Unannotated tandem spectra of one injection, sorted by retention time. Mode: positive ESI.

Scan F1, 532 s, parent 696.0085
ProductMz,Int.
669.463,100
173.155,76
115.114,66
231.195,62
669.971,56
117.092,54
543.383,41
175.132,36
427.301,36
429.281,34
233.174,31
387.270,31
373.239,30
311.221,29
310.285,29
214.151,28
369.258,27
174.162,25
347.273,25
679.478,25
159.139,23
371.234,23
115.073,23
309.272,22
313.203,22
485.337,22
116.118,22
487.323,22

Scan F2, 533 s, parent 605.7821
ProductMz,Int.
173.153,100
174.155,38
371.239,38
115.113,38
369.262,32
117.093,28
603.408,27
370.247,24
389.251,24
429.283,23
387.272,22
503.360,21
195.968,21
485.353,19
175.134,19

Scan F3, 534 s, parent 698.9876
ProductMz,Int.
698.988,100
173.154,7
115.112,4
231.196,3
371.241,2
429.280,2
289.238,1
185.135,1
543.392,1
387.274,1
117.092,1
369.262,1
232.201,1
174.155,1
445.313,1
389.252,1
427.300,1
485.341,1
255.157,1
563.376,1
311.219,1

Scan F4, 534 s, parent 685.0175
ProductMz,Int.
173.153,100
117.091,54
231.196,45
115.113,32
233.176,32
429.284,27
369.268,26
387.271,24
311.220,20
371.240,20
175.133,19
601.426,18
445.313,18
487.323,16
543.391,16
427.309,14
174.158,14
503.357,12
485.339,12
659.477,11
115.077,11
617.418,10
255.156,9
619.447,9
189.151,9
289.239,9
561.393,8
116.115,8

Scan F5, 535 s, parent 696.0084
ProductMz,Int.
173.153,100
115.112,48
231.195,40
117.091,32
429.281,21
369.258,19
185.134,18
371.240,17
233.174,16
214.155,15
175.133,14
289.236,13
174.156,13
311.218,11
543.386,11
487.323,11
445.313,10
485.344,10
427.304,10
601.422,10
387.271,10
679.457,9
503.353,9
313.198,8
561.393,7
290.237,7
621.419,6
115.075,6

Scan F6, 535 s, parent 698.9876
ProductMz,Int.
698.988,100
173.154,3
115.112,2
231.195,1
429.283,1
369.260,1
371.240,1

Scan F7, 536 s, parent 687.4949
ProductMz,Int.
173.154,100
115.112,34
117.091,32
429.280,25
231.195,20
371.239,18
233.175,18
487.327,17
369.260,17
311.219,16
427.303,14
445.311,13
503.356,12
430.284,12
543.387,12
387.270,11
175.134,11
485.342,11
174.157,10
255.158,9
659.469,8
619.440,8
561.395,8
601.428,7
116.116,7
313.199,7
389.259,7
559.381,6

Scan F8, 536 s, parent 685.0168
ProductMz,Int.
173.153,100
117.091,39
231.195,34
115.112,31
429.284,21
369.260,21
371.239,20
233.174,19
175.133,18
115.075,16
487.323,14
445.314,14
311.218,12
543.387,12
313.199,12
659.471,11
174.159,11
561.396,11
485.343,10
427.301,10
387.268,8
291.214,8
601.430,7
503.349,7
545.364,7
312.222,7
619.440,6
372.243,6

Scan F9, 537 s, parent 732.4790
ProductMz,Int.
698.487,100
698.986,67
699.490,39
699.991,15
700.497,4
696.239,2
233.026,2
697.377,2
102.099,2
709.981,2
700.280,2
285.138,1
287.095,1
698.613,1
699.277,1
700.105,1
658.543,1
151.066,1
701.517,1
202.004,1
295.148,1
295.893,1
467.010,1
686.799,1
695.338,1
699.720,1
603.401,1
702.271,1

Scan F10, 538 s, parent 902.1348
ProductMz,Int.
902.135,100
173.152,23
231.194,19
117.091,17
115.112,15
174.156,10
429.280,9
369.258,9
503.355,9
899.661,8
185.134,7
698.486,7
900.145,7
214.155,7
313.198,7
371.240,6
233.172,6
445.309,6
699.491,6
659.477,6
175.135,6
311.223,5
443.303,5
698.992,5
289.233,5
308.253,5
899.156,5
388.276,5

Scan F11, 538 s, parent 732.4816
ProductMz,Int.
698.488,100
698.988,91
699.490,39
699.993,14
700.492,5
411.192,2
698.279,2
699.244,2
173.163,2
686.331,2
351.164,2
100.120,2
700.996,2
714.143,2
569.897,1
696.950,1
699.371,1
101.102,1
729.429,1
287.872,1
371.241,1
559.507,1
698.321,1
699.405,1
729.386,1
96.058,1
233.174,1
697.783,1

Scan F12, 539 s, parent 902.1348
ProductMz,Int.
902.138,100
173.155,30
231.195,17
233.175,12
698.490,11
214.155,10
117.094,9
899.656,9
387.268,9
247.189,7
429.291,7
291.223,6
243.167,6
899.957,6
698.978,6
185.132,6
272.196,6
545.361,5
733.502,5
175.133,5
699.487,5
782.104,5
159.136,5
347.283,5
444.300,5
575.626,5
173.114,5
427.294,5

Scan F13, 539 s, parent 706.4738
ProductMz,Int.
706.470,100
115.112,31
173.155,26
231.195,23
295.898,21
704.475,20
121.104,17
80.951,17
247.058,17
311.883,16
321.923,16
399.194,16
671.166,15
97.066,15
217.196,15
356.709,15
207.106,14
305.087,14
360.027,14
520.341,14
170.028,14
438.030,14
569.479,14
640.407,14
289.240,13
686.139,13
305.965,12
704.959,12

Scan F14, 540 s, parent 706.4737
ProductMz,Int.
706.475,100
445.257,13
704.473,13
309.276,11
87.044,10
147.016,10
171.034,10
295.893,10
686.122,10
704.971,9
405.221,9
424.199,8
514.298,8
704.596,8
161.081,8
174.169,8
288.163,8
399.962,8
301.162,8
669.464,8
189.971,7
208.070,7
392.869,7
687.134,7
173.156,7
208.933,7
115.113,6
331.947,5

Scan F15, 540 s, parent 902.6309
ProductMz,Int.
902.631,100
233.178,25
117.090,21
173.155,20
698.480,17
291.219,16
115.111,12
231.193,10
313.196,9
445.294,9
699.490,9
371.241,9
698.993,9
485.334,9
176.136,8
900.321,8
900.150,8
389.253,7
779.950,7
563.385,7
429.282,7
157.100,7
388.275,7
175.127,6
795.552,6
157.124,6
177.135,6
559.385,6

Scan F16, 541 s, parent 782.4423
ProductMz,Int.
698.486,100
698.993,100
699.488,49
699.999,19
779.032,10
686.159,8
778.541,8
779.477,8
468.070,8
660.508,8
79.052,7
117.084,7
443.385,7
87.046,7
317.878,7
710.486,7
494.477,6
611.303,6
780.528,6
699.381,6
700.488,6
242.282,6
698.419,6
548.829,5
667.328,5
184.892,5
610.764,5
778.030,5

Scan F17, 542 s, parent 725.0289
ProductMz,Int.
173.153,100
115.111,92
231.194,73
429.285,70
117.091,64
698.484,62
698.988,62
371.241,51
233.172,42
174.157,40
185.136,31
485.351,31
175.134,29
369.260,28
679.461,28
388.282,26
255.159,24
545.370,23
602.435,20
487.324,20
447.290,19
347.275,18
445.310,18
223.100,18
699.479,18
503.353,17
119.096,17

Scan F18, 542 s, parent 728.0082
ProductMz,Int.
728.008,100
173.154,13
698.487,9
725.505,7
231.195,6
115.112,5
698.987,4
725.167,4
117.093,3
369.263,3
699.488,3
617.422,3
724.837,3
725.839,2
487.329,2
429.282,2
371.238,2
621.416,2
189.156,2
717.495,2
99.081,2
233.174,2
289.235,2
503.364,2
312.226,2

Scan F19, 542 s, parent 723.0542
ProductMz,Int.
173.153,100
231.196,37
117.092,35
115.112,34
175.134,25
233.177,21
445.310,16
174.157,16
429.285,15
311.220,12
503.349,12
369.260,11
427.303,11
289.238,10
371.238,10
347.274,10
487.322,10
157.123,10
232.200,9
313.196,9
234.179,9
214.153,9
372.245,9
387.273,9
485.347,8
659.470,8
215.164,8
185.134,8

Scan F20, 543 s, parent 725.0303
ProductMz,Int.
173.153,100
231.196,42
115.112,34
117.092,27
174.156,21
175.132,20
429.282,19
369.259,19
371.240,17
233.175,17
214.156,15
289.238,13
485.344,12
185.132,12
311.217,9
232.199,8
543.389,8
313.197,8
487.326,8
243.176,8
445.315,7
545.365,6
427.302,6
601.431,6
118.096,6

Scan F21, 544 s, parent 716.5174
ProductMz,Int.
173.153,100
115.112,46
175.133,39
371.243,34
233.173,34
231.194,34
117.091,32
445.316,21
427.303,21
369.258,21
311.218,20
543.389,19
485.341,18
601.428,16
429.284,15
487.321,14
99.080,13
174.157,12
387.270,12
503.353,12
329.231,11
659.464,11
370.265,11
115.077,10
372.247,10
603.408,9
231.168,8
291.213,8

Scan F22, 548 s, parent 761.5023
ProductMz,Int.
727.508,100
728.009,84
728.510,42
729.010,18
729.510,4
101.072,2
728.772,2
728.829,2
727.740,2
564.372,2
758.526,2
444.837,1
541.938,1
319.903,1
727.886,1
728.717,1
758.037,1
730.533,1
313.196,1
184.072,1
652.085,1
734.018,1
757.520,1
98.072,1
141.053,1
322.945,1
583.897,1
727.397,1

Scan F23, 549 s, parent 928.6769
ProductMz,Int.
173.153,100
115.114,58
231.195,54
233.177,48
117.092,41
175.133,30
371.243,28
727.501,27
728.012,23
291.213,23
174.159,22
369.266,17
487.326,16
289.236,15
311.221,15
214.157,15
348.274,15
738.491,14
429.281,13
347.280,12
601.428,12
603.418,12
465.347,12
853.603,11
118.093,11
249.200,11
185.135,10
428.302,10

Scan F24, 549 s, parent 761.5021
ProductMz,Int.
727.509,100
728.012,85
728.513,41
729.014,26
101.072,4
729.510,4
726.863,2
727.735,2
730.009,2
117.090,2
726.393,2
727.394,2
214.155,2
728.177,2
100.119,2
258.170,2
409.256,2
726.651,2
191.068,2
222.119,2
345.204,2
115.114,1
295.943,1
623.397,1
759.442,1
104.026,1
176.135,1
235.961,1

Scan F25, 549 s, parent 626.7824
ProductMz,Int.
173.154,100
233.175,76
231.201,66
117.092,60
371.239,47
487.320,47
429.288,46
561.403,44
427.292,41
387.266,40
525.345,40
175.135,38
195.970,37
437.303,37
621.416,36
545.350,36
317.878,34
447.294,34

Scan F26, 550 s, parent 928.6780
ProductMz,Int.
173.153,100
117.092,62
233.175,50
231.196,31
115.112,29
175.134,23
728.512,22
272.201,22
928.680,21
728.012,18
429.283,18
174.157,17
289.236,16
727.503,15
301.222,14
427.306,14
372.244,14
311.217,13
447.300,13
371.235,13
387.265,13
291.217,12
214.155,12
545.373,11
115.082,11
185.137,10
256.168,10
369.261,10

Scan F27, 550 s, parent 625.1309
ProductMz,Int.
622.030,100
173.152,52
623.026,45
231.195,41
540.012,39
117.090,32
233.177,27
369.262,27
563.391,27
429.279,23
313.198,23
408.785,20
214.155,20
370.248,20
443.294,19
505.331,19
445.309,19
583.404,18
584.403,18
379.761,18
545.390,18
475.992,17
602.434,17

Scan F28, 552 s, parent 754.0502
ProductMz,Int.
173.153,100
231.195,60
233.173,40
485.341,30
727.508,30
728.012,22
117.092,20
371.239,19
429.282,19
289.238,15
115.114,14
185.133,12
369.259,11
445.319,11
621.419,11
116.116,11
186.126,11
157.125,11
214.154,11
447.301,11
290.241,10
427.300,10
487.328,10
272.195,10
428.304,10
189.151,9

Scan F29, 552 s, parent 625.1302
ProductMz,Int.
622.031,100
173.155,69
117.091,42
623.030,40
369.265,36
233.174,30
564.381,29
621.417,27
475.992,27
540.010,26
317.877,26
115.111,24
289.234,24
467.307,23
563.378,21
445.308,20
231.196,19
331.211,19
554.363,19
371.240,19
387.236,18
429.279,18
389.253,18

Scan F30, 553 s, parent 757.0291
ProductMz,Int.
757.030,100
173.153,6
727.501,3
231.195,3
115.112,3
429.284,3
185.133,3
311.221,2
117.092,2
174.154,2
369.258,2
371.240,1
487.322,1
387.273,1
175.133,1
679.460,1
233.174,1
728.008,1
214.153,1
561.393,1
445.314,1
234.175,1
503.354,1
543.388,1
347.278,1
289.235,1
485.343,1

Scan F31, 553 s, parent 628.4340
ProductMz,Int.
628.434,100
173.152,15
115.113,7
408.775,7
505.338,7
445.310,7
231.199,7
255.152,6
117.093,6
429.286,6
120.988,5
485.344,5
621.423,5
311.221,5
389.251,5
563.374,5
408.281,5
427.302,5

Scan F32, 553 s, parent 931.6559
ProductMz,Int.
931.657,100
173.155,29
231.194,14
115.112,12
429.283,12
175.131,10
174.155,10
117.091,8
929.182,7
928.665,6
445.314,6
233.174,6
601.429,6
929.676,5
214.156,5
289.240,5
503.362,5
369.258,5
301.217,5
255.149,5
301.715,5
290.239,4
389.262,4
543.385,4
243.172,4
272.201,4
619.442,4
902.084,4

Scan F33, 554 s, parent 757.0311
ProductMz,Int.
757.031,100
173.153,6
115.112,3
231.195,2
371.240,2
117.091,2
429.282,2
185.134,1
174.157,1
369.261,1
214.155,1
311.217,1
289.237,1
243.176,1
387.271,1
445.315,1
313.198,1
233.175,1
427.303,1

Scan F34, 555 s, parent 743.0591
ProductMz,Int.
173.154,100
115.112,60
117.093,44
231.194,33
429.282,28
371.237,25
233.177,23
175.132,18
543.390,16
487.315,16
159.139,13
561.398,12
311.219,12
369.263,12
176.136,12
601.425,11
313.197,11
174.158,9
232.200,9
485.350,9
735.521,9
317.878,9
503.358,8
445.316,8
619.441,8
427.308,8
116.116,7
349.259,7

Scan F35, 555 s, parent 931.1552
ProductMz,Int.
931.156,100
173.153,24
231.195,18
214.154,10
487.322,8
928.670,8
115.112,7
371.241,7
929.181,7
117.091,6
369.258,5
757.039,5
233.172,4
737.511,4
174.157,4
427.300,4
485.347,4
289.238,4
677.488,4
387.264,4
429.275,4
272.202,3
679.467,3
928.172,3
175.133,3
313.197,3
486.363,3
158.965,3

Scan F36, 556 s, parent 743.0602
ProductMz,Int.
173.154,100
115.113,50
117.091,37
231.196,29
233.174,26
429.280,24
371.239,22
175.133,20
387.273,18
311.218,16
543.387,15
174.156,13
487.326,13
289.239,12
445.314,10
601.425,10
545.368,10
485.348,9
369.260,8
561.394,8
232.196,8
313.201,7
427.304,7
115.077,7
503.353,7
428.310,6
255.157,6
116.116,6

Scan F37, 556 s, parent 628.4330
ProductMz,Int.
628.431,100
173.153,21
371.236,11
621.418,10
311.220,9
115.112,8
563.380,6
117.090,6
368.951,6
369.261,6
564.386,5
313.198,5
553.386,5
447.291,5

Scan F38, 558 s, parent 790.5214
ProductMz,Int.
757.029,100
756.527,92
757.530,49
758.032,17
758.534,11
788.900,5
757.739,4
768.014,4
756.885,3
750.608,2
749.315,2
445.303,2
727.519,2
759.035,2
764.519,2
554.976,2
101.071,2
203.127,2
758.964,2
703.524,2
329.247,2
148.012,2
317.084,2
763.182,2
135.005,2
754.451,2
756.296,2
769.665,2

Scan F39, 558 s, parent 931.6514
ProductMz,Int.
931.653,100
173.154,28
231.193,12
928.650,12
87.045,11
928.154,10
115.111,10
174.155,10
233.173,9
214.155,9
757.030,9
371.236,8
272.195,8
756.526,7
185.133,7
929.155,7
445.311,6
255.153,6
429.282,6
591.365,6
173.119,6
289.235,5
544.408,5
913.290,5
929.681,5
505.333,5
197.116,4
503.357,4

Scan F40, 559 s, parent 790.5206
ProductMz,Int.
757.029,100
756.528,98
757.531,42
758.036,16
786.549,8
758.537,6
788.887,4
755.261,3
756.704,3
295.897,3
756.939,3
231.194,3
757.152,2
361.126,2
233.997,2
191.999,2
757.435,2
787.301,2
757.959,2
197.009,2
352.807,2
317.883,2
755.982,2
786.491,2
313.213,2
758.654,2
291.209,2
310.277,2

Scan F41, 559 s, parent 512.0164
ProductMz,Int.
512.016,100
505.339,23
509.548,15
213.985,14
256.267,14
369.266,14
195.975,13
469.377,12
194.099,12
429.282,12
159.138,11
263.951,11
378.248,11
190.022,11
225.073,11
177.117,11
227.037,11
466.317,11
124.052,10

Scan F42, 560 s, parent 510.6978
ProductMz,Int.
370.270,100
291.155,98
508.547,98
505.346,87
195.968,83
331.207,79
447.295,75
213.982,71
508.362,71
379.128,69
437.308,67
327.228,65
350.753,65
508.434,65
189.005,63
372.243,63
468.233,63
503.350,63
152.959,62
87.961,60
209.091,60
233.117,60
115.112,58

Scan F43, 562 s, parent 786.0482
ProductMz,Int.
786.049,100
173.153,11
231.194,7
756.531,5
757.028,4
185.132,4
115.113,4
430.285,4
289.239,4
117.091,4
369.261,3
371.243,3
311.218,3
503.360,3
757.531,2
429.277,2
764.521,2
233.172,2
99.083,2
387.272,2
174.158,2
445.315,2
784.188,2
372.240,2
783.558,2

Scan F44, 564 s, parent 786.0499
ProductMz,Int.
786.050,100
173.153,9
115.111,5
429.281,3
231.194,3
185.136,2
371.240,2
117.091,2
369.261,2
233.174,2
387.270,1
214.155,1
174.155,1
243.175,1
289.237,1
545.367,1
232.197,1
737.505,1
487.326,1
485.346,1
543.384,1
561.399,1
347.281,1
427.303,1
311.217,1
445.313,1
563.371,1
601.426,1

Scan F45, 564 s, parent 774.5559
ProductMz,Int.
173.152,100
115.114,56
543.394,49
117.091,42
231.195,37
429.280,34
427.304,31
174.155,22
601.425,22
233.171,19
486.348,19
99.082,18
717.499,18
176.135,17
371.235,17
387.284,17
101.096,17
561.405,15
231.165,14
445.314,14
157.118,13
116.113,13
234.181,13
369.258,13
485.361,12
503.349,12
487.324,12
175.132,12

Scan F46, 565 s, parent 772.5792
ProductMz,Int.
173.154,100
117.091,57
115.111,29
255.158,24
369.258,22
429.278,22
233.174,21
311.220,21
371.237,20
231.194,20
157.125,16
487.318,16
174.156,14
175.134,14
313.196,14
289.243,13
543.383,13
372.247,13
291.218,11
601.428,11
387.269,11
770.522,10
659.476,10
603.407,10
771.025,10
232.199,9
317.883,9
429.235,9

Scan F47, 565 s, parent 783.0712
ProductMz,Int.
173.154,100
115.112,43
231.195,35
117.091,24
214.155,23
233.174,21
185.134,19
429.282,18
371.240,16
175.133,15
174.157,13
289.236,13
311.219,12
369.261,12
487.323,11
387.270,9
427.302,9
601.426,8
545.362,8
347.277,7
485.345,7
445.314,7
543.386,7
243.177,7
255.158,6
503.353,6
737.503,6
232.200,6

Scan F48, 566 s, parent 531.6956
ProductMz,Int.
531.696,100
173.155,15
518.628,9
175.076,7
466.300,7
495.327,7
235.962,7
485.475,7
190.022,6
526.307,6
525.339,6
353.058,6
430.290,6
295.185,6
311.219,6

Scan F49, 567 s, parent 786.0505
ProductMz,Int.
786.051,100
173.153,5
115.112,2
231.195,2
214.154,1
185.133,1
429.282,1
371.239,1
369.262,1
117.091,1
174.156,1
311.219,1
243.175,1

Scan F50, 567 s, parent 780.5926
ProductMz,Int.
173.154,100
115.112,35
231.195,33
117.091,24
233.174,19
429.280,14
175.132,13
371.241,13
369.261,12
174.157,10
214.155,10
185.134,9
289.237,8
427.301,8
311.219,8
487.323,6
387.270,6
243.176,6
445.312,5
485.344,5
347.279,5
232.199,5
313.198,5
545.366,4
601.427,4
543.385,4
737.501,4
659.467,4

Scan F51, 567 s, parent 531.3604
ProductMz,Int.
531.360,100
467.311,11
173.154,9
369.263,8
389.253,7
311.220,7
300.954,7
387.267,7
445.306,7
371.237,6
466.308,6
527.354,5
152.964,5
526.202,5

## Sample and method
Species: Homo sapiens
Mass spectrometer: maXis
Preparation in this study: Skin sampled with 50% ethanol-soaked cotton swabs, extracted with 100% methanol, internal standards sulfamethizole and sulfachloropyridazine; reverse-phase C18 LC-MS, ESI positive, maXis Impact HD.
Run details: time: lab visit; extract: methanol 100%; method: reverse phase C18, ESI positive, maXis Impact HD; treatment: immunosuppressant therapy after organ transplant; material: axilla skin swab; side: Left; clinical group: transplant recipients, chronic illness
Dataset: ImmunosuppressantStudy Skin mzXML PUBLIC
